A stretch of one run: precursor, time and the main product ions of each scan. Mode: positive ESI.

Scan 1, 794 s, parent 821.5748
m/z 821.577 (10000) m/z 645.540 (820) m/z 617.611 (594) m/z 539.318 (1871) m/z 537.304 (3279) m/z 393.193 (520) m/z 389.472 (556) m/z 217.247 (615)
m/z 184.074 (2344) m/z 146.982 (628) m/z 86.097 (648)

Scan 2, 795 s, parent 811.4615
m/z 811.461 (10000) m/z 585.450 (136) m/z 583.252 (4985) m/z 583.144 (123) m/z 555.220 (3352) m/z 453.282 (151) m/z 329.027 (2374) m/z 301.211 (428)
m/z 288.996 (468) m/z 286.982 (260) m/z 273.180 (590) m/z 270.986 (1729) m/z 228.975 (256) m/z 202.858 (117) m/z 198.965 (346) m/z 184.073 (200)
m/z 182.970 (146) m/z 168.954 (141) m/z 62.982 (173)

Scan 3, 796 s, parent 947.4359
m/z 811.461 (10000) m/z 730.725 (281) m/z 696.514 (287) m/z 583.251 (4504) m/z 555.221 (2781) m/z 386.740 (253) m/z 345.023 (695) m/z 329.029 (1821)
m/z 303.321 (388) m/z 270.986 (1020) m/z 226.952 (373) m/z 216.977 (1566) m/z 160.967 (263) m/z 148.925 (611) m/z 146.983 (347)

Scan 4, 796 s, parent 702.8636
m/z 599.936 (348) m/z 362.926 (404) m/z 226.952 (10000) m/z 184.073 (533) m/z 158.964 (5898) m/z 90.977 (7397) m/z 62.073 (287) m/z 60.070 (282)

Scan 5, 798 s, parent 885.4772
m/z 885.477 (10000) m/z 629.235 (1230) m/z 607.254 (3831) m/z 605.232 (2000) m/z 583.250 (2991) m/z 347.197 (461) m/z 329.026 (2673) m/z 303.318 (957)
m/z 270.986 (1870) m/z 260.836 (433) m/z 216.884 (1445) m/z 216.857 (1504) m/z 198.965 (489) m/z 95.086 (433)

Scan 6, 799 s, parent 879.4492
m/z 811.461 (10000) m/z 583.253 (3879) m/z 555.221 (2825) m/z 481.319 (215) m/z 329.028 (1686) m/z 288.997 (323) m/z 273.180 (480) m/z 270.985 (1570)
m/z 226.950 (208) m/z 198.964 (295) m/z 184.073 (249) m/z 146.981 (261) m/z 86.097 (234) m/z 74.097 (1304)

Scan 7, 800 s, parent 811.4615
m/z 811.461 (10000) m/z 585.451 (147) m/z 583.411 (97) m/z 583.252 (4600) m/z 555.221 (3269) m/z 555.121 (161) m/z 329.027 (2250) m/z 301.211 (460)
m/z 288.996 (560) m/z 286.982 (269) m/z 273.180 (610) m/z 270.986 (1849) m/z 228.975 (209) m/z 202.857 (99) m/z 198.965 (313) m/z 184.074 (220)
m/z 182.969 (170) m/z 168.954 (163) m/z 149.021 (105) m/z 62.982 (217)

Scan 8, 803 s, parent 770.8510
m/z 597.803 (364) m/z 382.678 (339) m/z 362.926 (952) m/z 294.939 (453) m/z 248.200 (343) m/z 226.952 (10000) m/z 210.761 (352) m/z 184.073 (642)
m/z 158.964 (5649) m/z 90.977 (5117)

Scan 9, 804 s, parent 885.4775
m/z 885.479 (10000) m/z 702.536 (607) m/z 607.247 (3472) m/z 605.232 (2207) m/z 583.251 (2590) m/z 547.231 (1779) m/z 329.026 (2803) m/z 323.195 (909)
m/z 313.102 (673) m/z 303.317 (1366) m/z 292.214 (656) m/z 287.720 (602) m/z 270.987 (2100) m/z 198.965 (729) m/z 115.960 (522)

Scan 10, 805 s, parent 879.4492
m/z 811.461 (10000) m/z 696.508 (247) m/z 583.251 (3879) m/z 555.220 (2351) m/z 329.027 (1583) m/z 303.325 (432) m/z 301.210 (294) m/z 288.996 (258)
m/z 273.180 (269) m/z 270.986 (1069) m/z 226.952 (211) m/z 198.965 (339) m/z 184.074 (406) m/z 146.982 (275)

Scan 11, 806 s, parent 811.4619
m/z 811.461 (10000) m/z 585.449 (182) m/z 583.359 (190) m/z 583.252 (5386) m/z 555.221 (3521) m/z 555.123 (187) m/z 481.314 (187) m/z 329.028 (3066)
m/z 303.343 (119) m/z 301.211 (437) m/z 288.996 (570) m/z 286.981 (276) m/z 273.180 (504) m/z 270.986 (1951) m/z 228.977 (184) m/z 218.062 (427)
m/z 210.966 (126) m/z 202.858 (119) m/z 198.965 (536) m/z 184.074 (267) m/z 182.970 (162) m/z 168.955 (141)

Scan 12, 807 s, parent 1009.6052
m/z 941.618 (10000) m/z 941.409 (430) m/z 779.554 (475) m/z 685.378 (2460) m/z 659.362 (1332) m/z 523.320 (735) m/z 497.308 (488) m/z 421.127 (208)
m/z 405.136 (428) m/z 347.095 (284) m/z 97.029 (297) m/z 85.029 (292)

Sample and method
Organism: Palmaria palmata
Instrument: Q Exactive HF
Preparation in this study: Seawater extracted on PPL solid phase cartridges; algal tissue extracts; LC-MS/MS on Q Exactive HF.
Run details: setting: kelp forest site 2; material: algal tissue extract
Data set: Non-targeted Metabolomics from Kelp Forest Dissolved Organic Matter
